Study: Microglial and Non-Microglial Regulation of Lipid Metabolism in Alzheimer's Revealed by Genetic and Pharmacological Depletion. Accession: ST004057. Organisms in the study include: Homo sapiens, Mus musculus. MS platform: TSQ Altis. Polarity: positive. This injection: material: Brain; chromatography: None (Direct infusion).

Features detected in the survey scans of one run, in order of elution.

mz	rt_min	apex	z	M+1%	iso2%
963.0	0.04	2.2e5	-	-	-
958.7	0.05	2.4e5	-	-	-
715.0	0.05	2.3e5	-	-	-
957.9	0.05	2.1e5	-	-	-
939.0	0.05	1.2e5	-	-	-
979.6	0.06	1.7e5	-	-	-
867.8	0.07	2.4e5	-	-	-
950.1	0.08	1.9e5	-	-	-
940.9	0.08	2.7e5	-	-	-
983.6	0.08	1.7e5	-	-	-
993.2	0.09	1.5e5	-	-	-
998.8	0.09	1.5e5	-	-	-
991.8	0.10	1.6e5	-	-	-
521.8	0.11	2.3e5	-	-	-
717.9	0.11	2.1e5	-	-	-
938.0	0.11	1.4e5	-	-	-
973.1	0.11	7.1e4	-	-	-
941.9	0.12	1.8e5	-	-	-
744.9	0.13	2.5e5	-	-	-
881.0	0.13	1.8e5	-	-	-
996.6	0.13	1.7e5	-	-	-
617.7	0.14	2.2e5	-	-	-
952.6	0.14	2.1e5	-	-	-
978.2	0.14	2.0e5	-	-	-
903.8	0.16	2.5e5	-	-	-
925.1	0.16	1.9e5	-	-	-
623.9	0.17	2.2e5	-	-	-
994.9	0.17	1.6e5	-	-	-
926.0	0.18	1.8e5	-	-	-
913.8	0.18	2.6e5	-	-	-
919.2	0.18	2.2e5	-	-	-
998.1	0.18	1.5e5	-	-	-
879.9	0.19	2.4e5	-	-	-
867.2	0.19	2.2e5	-	-	-
920.7	0.19	2.1e5	-	-	-
610.5	0.20	2.1e5	-	-	-
998.8	0.21	1.6e5	-	-	-
611.0	0.22	2.7e5	-	-	-
913.5	0.22	2.5e5	-	-	-
955.6	0.22	1.9e5	-	-	-
922.6	0.23	2.4e5	-	-	-
729.0	0.23	2.1e5	-	-	-
993.7	0.23	1.8e5	-	-	-
997.1	0.23	1.7e5	-	-	-
980.8	0.23	1.4e5	-	-	-
887.0	0.23	2.3e5	-	-	-
988.0	0.23	2.0e5	-	-	-
966.2	0.23	1.8e5	-	-	-
894.9	0.24	2.6e5	-	-	-
568.9	0.24	2.2e5	-	-	-
968.8	0.24	1.7e5	-	-	-
927.9	0.24	1.5e5	-	-	-
629.0	0.25	2.5e5	-	-	-
865.0	0.25	2.3e5	-	-	-
933.8	0.25	2.2e5	-	-	-
594.9	0.25	2.2e5	-	-	-
987.2	0.25	2.0e5	-	-	-
877.1	0.25	1.6e5	-	-	-
972.2	0.26	1.8e5	-	-	-
683.8	0.28	2.7e5	-	-	-
936.1	0.29	2.2e5	-	-	-
963.4	0.29	1.9e5	-	-	-
965.6	0.29	1.8e5	-	-	-
924.0	0.29	1.6e5	-	-	-
728.7	0.31	2.4e5	-	-	-
911.1	0.31	1.7e5	-	-	-
861.9	0.31	1.6e5	-	-	-
974.1	0.32	2.6e5	-	-	-
978.6	0.32	2.5e5	-	-	-
977.6	0.32	2.1e5	-	-	-
985.7	0.32	1.9e5	-	-	-
951.7	0.33	1.8e5	-	-	-
988.3	0.33	1.7e5	-	-	-
996.1	0.33	1.5e5	-	-	-
998.8	0.33	1.5e5	-	-	-
970.0	0.33	1.5e5	-	-	-
902.1	0.33	2.5e5	-	-	-
982.2	0.33	1.7e5	-	-	-
663.8	0.34	2.7e5	-	-	-
966.0	0.34	2.0e5	-	-	-
961.0	0.35	2.3e5	-	-	-
960.0	0.35	2.2e5	-	-	-
650.6	0.35	1.6e5	-	-	-
533.7	0.36	2.2e5	-	-	-
909.1	0.36	2.1e5	-	-	-
536.5	0.37	2.7e5	-	-	-
665.0	0.37	2.4e5	-	-	-
986.9	0.37	1.9e5	-	-	-
974.5	0.38	2.4e5	-	-	-
971.6	0.38	2.1e5	-	-	-
963.7	0.38	2.0e5	-	-	-
540.8	0.38	2.6e5	-	-	-
584.8	0.38	2.5e5	-	-	-
639.5	0.39	2.7e5	-	-	-
911.2	0.39	2.3e5	-	-	-
919.5	0.39	2.2e5	-	-	-
944.0	0.39	2.0e5	-	-	-
997.0	0.39	1.3e5	-	-	-
594.0	0.40	2.3e5	-	-	-
940.0	0.40	2.2e5	-	-	-
939.2	0.40	1.9e5	-	-	-
884.8	0.41	2.3e5	-	-	-
617.0	0.41	2.0e5	-	-	-
617.6	0.42	2.7e5	-	-	-
609.9	0.42	2.5e5	-	-	-
920.8	0.42	1.5e5	-	-	-
638.8	0.43	2.7e5	-	-	-
926.4	0.43	2.7e5	-	-	-
581.7	0.43	2.7e5	-	-	-
995.9	0.43	1.5e5	-	-	-
624.0	0.43	2.6e5	-	-	-
924.9	0.43	2.1e5	-	-	-
978.1	0.43	2.0e5	-	-	-
716.7	0.43	1.8e5	-	-	-
569.9	0.44	2.7e5	-	-	-
656.1	0.44	2.5e5	-	-	-
626.6	0.45	2.7e5	-	-	-
913.1	0.45	2.2e5	-	-	-
897.8	0.45	2.0e5	-	-	-
610.8	0.45	1.9e5	-	-	-
908.0	0.45	1.7e5	-	-	-
984.1	0.45	1.6e5	-	-	-
969.1	0.46	1.3e5	-	-	-
659.9	0.47	2.3e5	-	-	-
980.0	0.47	1.8e5	-	-	-
924.1	0.47	1.6e5	-	-	-
953.0	0.47	1.3e5	-	-	-
935.7	0.48	2.3e5	-	-	-
521.6	0.48	2.1e5	-	-	-
975.2	0.48	1.9e5	-	-	-
956.5	0.49	2.2e5	-	-	-
993.3	0.49	1.9e5	-	-	-
973.2	0.49	1.7e5	-	-	-
982.8	0.49	1.5e5	-	-	-
611.9	0.49	2.5e5	-	-	-
992.7	0.49	1.9e5	-	-	-
955.1	0.49	1.7e5	-	-	-
876.0	0.49	1.5e5	-	-	-
977.3	0.50	2.0e5	-	-	-
988.1	0.50	1.9e5	-	-	-
928.9	0.51	2.2e5	-	-	-
969.5	0.51	2.1e5	-	-	-
583.8	0.52	2.6e5	-	-	-
910.1	0.52	2.6e5	1	72	-
986.2	0.52	1.5e5	-	-	-
959.0	0.53	2.7e5	-	-	-
964.7	0.53	1.6e5	-	-	-
727.8	0.54	2.5e5	-	-	-
917.0	0.54	2.1e5	-	-	-
995.5	0.54	1.9e5	-	-	-
997.1	0.54	1.7e5	-	-	-
920.8	0.55	2.5e5	-	-	-
616.9	0.55	2.4e5	-	-	-
581.8	0.55	2.0e5	-	-	-
968.0	0.55	1.3e5	-	-	-
672.7	0.56	2.2e5	-	-	-
927.9	0.56	1.5e5	-	-	-
640.1	0.57	2.7e5	-	-	-
620.7	0.57	2.0e5	-	-	-
579.6	0.58	2.7e5	-	-	-
673.7	0.58	2.7e5	-	-	-
882.8	0.59	2.3e5	-	-	-
996.0	0.59	1.6e5	-	-	-
969.2	0.59	1.6e5	-	-	-
977.2	0.60	2.2e5	-	-	-
978.5	0.61	2.0e5	-	-	-
633.9	0.61	1.9e5	-	-	-
949.8	0.61	1.7e5	-	-	-
943.0	0.61	1.1e5	-	-	-
880.0	0.62	2.1e5	-	-	-
903.2	0.63	2.6e5	-	-	-
868.1	0.63	2.4e5	-	-	-
968.8	0.63	1.8e5	-	-	-
659.8	0.64	2.6e5	-	-	-
921.8	0.64	2.4e5	-	-	-
702.1	0.64	2.4e5	-	-	-
582.0	0.64	2.6e5	-	-	-
866.0	0.64	2.1e5	-	-	-
500.8	0.64	1.9e5	-	-	-
927.0	0.64	1.7e5	-	-	-
921.0	0.64	1.4e5	-	-	-
965.3	0.65	2.1e5	-	-	-
982.2	0.65	1.7e5	-	-	-
612.0	0.66	2.4e5	-	-	-
667.7	0.66	2.3e5	-	-	-
863.0	0.66	2.1e5	-	-	-
938.0	0.66	2.1e5	-	-	-
984.1	0.66	1.9e5	-	-	-
926.6	0.68	2.5e5	-	-	-
897.1	0.68	1.9e5	-	-	-
995.0	0.68	1.7e5	-	-	-
969.2	0.68	1.7e5	-	-	-
986.6	0.69	2.7e5	-	-	-
699.8	0.69	2.2e5	-	-	-
926.1	0.69	1.7e5	-	-	-
971.9	0.70	2.6e5	-	-	-
980.4	0.70	2.6e5	-	-	-
923.3	0.70	2.4e5	-	-	-
986.1	0.70	2.4e5	-	-	-
966.9	0.70	2.1e5	-	-	-
